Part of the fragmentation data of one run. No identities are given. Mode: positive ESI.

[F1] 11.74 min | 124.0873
m=124.0874;h=100 / m=124.0634;h=4 / m=124.0397;h=10 / m=123.9635;h=21 / m=123.1167;h=3 / m=123.0908;h=9 / m=123.0692;h=2.

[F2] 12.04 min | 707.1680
m=707.1691;h=100 / m=535.8019;h=2 / m=431.0998;h=3 / m=372.0984;h=2 / m=371.1106;h=2 / m=355.0708;h=2 / m=297.0821;h=2 / m=296.9115;h=2 / m=287.0396;h=2 / m=269.1144;h=3.

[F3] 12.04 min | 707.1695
m=707.1705;h=100 / m=537.6664;h=2 / m=450.0927;h=1 / m=446.1236;h=2 / m=374.0985;h=2 / m=373.1000;h=3 / m=372.1070;h=2 / m=298.0893;h=3 / m=190.9062;h=1 / m=173.9942;h=1.

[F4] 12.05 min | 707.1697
m=707.1675;h=100 / m=705.4609;h=4 / m=572.8953;h=3 / m=441.0234;h=4 / m=373.1017;h=4 / m=284.8129;h=3 / m=250.8826;h=3 / m=229.0318;h=3 / m=227.0385;h=3 / m=195.1472;h=3.

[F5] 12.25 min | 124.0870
m=124.0882;h=100 / m=84.0537;h=3.

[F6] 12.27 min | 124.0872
m=124.0868;h=100 / m=83.0582;h=3.

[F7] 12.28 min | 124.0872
m=124.0879;h=100 / m=115.9635;h=2.

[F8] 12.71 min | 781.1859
m=781.1884;h=100 / m=779.5125;h=3 / m=447.1025;h=3 / m=372.1081;h=3 / m=371.1141;h=2 / m=355.0622;h=4 / m=284.8178;h=3 / m=225.0480;h=2 / m=181.0835;h=2 / m=151.0738;h=2.

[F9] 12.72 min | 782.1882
m=782.1893;h=100 / m=741.4892;h=2 / m=698.5226;h=2 / m=446.1480;h=2 / m=374.0966;h=2 / m=373.0927;h=2 / m=371.1054;h=4 / m=300.0742;h=2 / m=284.9995;h=2 / m=225.0526;h=2.

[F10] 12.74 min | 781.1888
m=781.1884;h=100 / m=777.5400;h=3 / m=469.0027;h=3 / m=446.1168;h=4 / m=373.1258;h=4 / m=372.1037;h=6 / m=371.1030;h=9 / m=357.0123;h=3 / m=355.0638;h=4 / m=339.0423;h=3.

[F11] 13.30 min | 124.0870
m=124.0872;h=100 / m=84.0464;h=1.

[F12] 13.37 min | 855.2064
m=855.2034;h=100 / m=445.1190;h=8 / m=372.1019;h=12 / m=371.0979;h=11 / m=356.0697;h=10 / m=355.0758;h=12 / m=300.0616;h=10 / m=299.0626;h=12 / m=281.0517;h=8 / m=225.0432;h=9.

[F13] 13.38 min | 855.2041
m=855.2058;h=100 / m=504.0867;h=9 / m=445.1214;h=9 / m=373.1147;h=9 / m=372.0959;h=10 / m=371.1052;h=11 / m=355.0685;h=12 / m=300.0658;h=9 / m=299.0729;h=10 / m=225.0436;h=6.

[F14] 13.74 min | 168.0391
m=168.0377;h=100 / m=164.0007;h=16 / m=161.9934;h=11 / m=161.9632;h=8 / m=159.9776;h=15 / m=152.0119;h=20 / m=151.0130;h=28 / m=125.0836;h=19 / m=124.0972;h=11 / m=107.9651;h=7.

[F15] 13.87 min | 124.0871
m=124.0870;h=100 / m=124.0359;h=7 / m=123.9633;h=14 / m=123.0926;h=8 / m=123.0697;h=2.

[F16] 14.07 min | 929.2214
m=929.2294;h=100 / m=445.1111;h=15 / m=430.0792;h=16 / m=373.0976;h=13 / m=371.0831;h=15 / m=371.0621;h=13 / m=359.0296;h=11 / m=356.0765;h=12 / m=355.0732;h=14 / m=225.0423;h=12.

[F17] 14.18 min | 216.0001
m=205.0756;h=12 / m=194.1250;h=10 / m=179.1069;h=6 / m=177.1121;h=5 / m=176.9507;h=6 / m=173.9882;h=100 / m=90.9767;h=9 / m=88.9781;h=7 / m=87.9762;h=54.

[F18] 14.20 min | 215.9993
m=215.9996;h=31 / m=201.0753;h=5 / m=200.1179;h=6 / m=191.9984;h=9 / m=174.9914;h=5 / m=174.9694;h=7 / m=173.9875;h=100 / m=173.1082;h=6 / m=93.0674;h=4 / m=87.9770;h=43.

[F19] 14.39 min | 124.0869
m=124.0874;h=100 / m=83.0621;h=3.

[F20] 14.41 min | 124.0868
m=124.0870;h=100 / m=124.0352;h=7 / m=123.9649;h=45 / m=123.8659;h=1 / m=123.0905;h=14 / m=123.0572;h=4 / m=122.9686;h=1.

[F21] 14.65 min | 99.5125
m=98.0071;h=57 / m=97.0098;h=100 / m=89.0025;h=6 / m=88.0047;h=70 / m=83.9968;h=6 / m=79.9996;h=8 / m=79.0001;h=8.

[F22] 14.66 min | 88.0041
m=88.0056;h=98 / m=77.4969;h=100.

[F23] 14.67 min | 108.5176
m=98.1214;h=5 / m=98.0961;h=5 / m=98.0140;h=100 / m=97.9909;h=6 / m=97.0117;h=10 / m=95.0309;h=6 / m=92.9075;h=6 / m=87.0056;h=9 / m=75.9464;h=9.

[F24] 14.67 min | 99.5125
m=98.0048;h=10 / m=97.0093;h=100 / m=92.9459;h=6 / m=89.0033;h=16 / m=88.0040;h=31 / m=78.9971;h=11 / m=74.9335;h=2.

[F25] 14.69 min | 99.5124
m=98.0062;h=47 / m=97.0097;h=100 / m=96.0093;h=28 / m=90.9486;h=7 / m=88.0555;h=8 / m=88.0028;h=41 / m=87.0037;h=12 / m=82.9976;h=9 / m=78.9986;h=8.

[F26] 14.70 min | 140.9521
m=140.9508;h=100 / m=135.9734;h=9 / m=131.9526;h=10 / m=118.9665;h=10 / m=117.9356;h=9 / m=116.9855;h=23 / m=113.9621;h=11 / m=101.0367;h=10 / m=97.9684;h=7 / m=83.9290;h=8.

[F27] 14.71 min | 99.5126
m=98.0072;h=25 / m=97.9108;h=5 / m=97.0093;h=100 / m=96.0098;h=82 / m=89.0009;h=19 / m=88.0214;h=9 / m=88.0037;h=65 / m=87.0046;h=60 / m=74.9363;h=8.

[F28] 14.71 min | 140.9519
m=140.9520;h=100 / m=131.9766;h=14 / m=128.9659;h=13 / m=123.9711;h=9 / m=113.9638;h=12 / m=105.9548;h=7 / m=98.9734;h=19 / m=90.9458;h=15 / m=85.9457;h=7 / m=84.9597;h=8.

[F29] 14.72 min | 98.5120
m=97.0098;h=33 / m=96.0102;h=87 / m=95.9571;h=8 / m=95.0118;h=6 / m=88.9721;h=5 / m=88.0015;h=18 / m=87.0028;h=100 / m=77.9991;h=5 / m=74.9377;h=6.

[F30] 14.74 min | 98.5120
m=97.0093;h=42 / m=96.0091;h=44 / m=93.0777;h=6 / m=90.9473;h=8 / m=88.0034;h=9 / m=87.0043;h=100 / m=82.9975;h=5 / m=77.9978;h=11.

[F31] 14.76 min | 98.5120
m=96.0081;h=100 / m=95.0092;h=5 / m=90.9479;h=10 / m=90.0092;h=6 / m=88.0257;h=7 / m=88.0052;h=9 / m=87.0039;h=88 / m=86.0047;h=9 / m=83.9957;h=5 / m=77.9972;h=8.

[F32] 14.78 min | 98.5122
m=97.0084;h=14 / m=96.0329;h=2 / m=96.0096;h=100 / m=95.0949;h=5 / m=95.0109;h=4 / m=88.0225;h=7 / m=87.0041;h=48 / m=81.9602;h=3 / m=78.9990;h=7.

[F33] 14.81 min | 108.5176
m=106.0338;h=28 / m=105.0094;h=12 / m=98.0147;h=24 / m=97.0301;h=17 / m=96.1000;h=17 / m=96.0095;h=59 / m=95.0115;h=20 / m=87.0042;h=100 / m=86.0060;h=27 / m=77.9992;h=45.

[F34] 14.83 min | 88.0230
m=85.0087;h=29 / m=77.9978;h=100 / m=77.0023;h=33.

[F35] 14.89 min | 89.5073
m=87.0041;h=100 / m=86.0065;h=10 / m=77.9973;h=12.

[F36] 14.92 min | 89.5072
m=88.0043;h=2 / m=87.0540;h=1 / m=87.0042;h=100 / m=86.0061;h=8 / m=79.0187;h=1 / m=79.0002;h=1 / m=77.9974;h=6.

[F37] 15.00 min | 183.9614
m=177.9875;h=18 / m=159.9726;h=100 / m=155.9767;h=15 / m=141.9574;h=84 / m=131.9742;h=15 / m=130.9673;h=35 / m=113.9641;h=54 / m=112.9596;h=17 / m=105.9356;h=26 / m=90.9496;h=21.

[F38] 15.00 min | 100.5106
m=97.0154;h=5 / m=96.0108;h=29 / m=90.9454;h=7 / m=89.0347;h=2 / m=88.0067;h=9 / m=87.0047;h=100 / m=82.9966;h=4 / m=81.9357;h=4 / m=78.0003;h=8.

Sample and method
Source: Citrus medica
Acquired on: maXis 4G
Sample: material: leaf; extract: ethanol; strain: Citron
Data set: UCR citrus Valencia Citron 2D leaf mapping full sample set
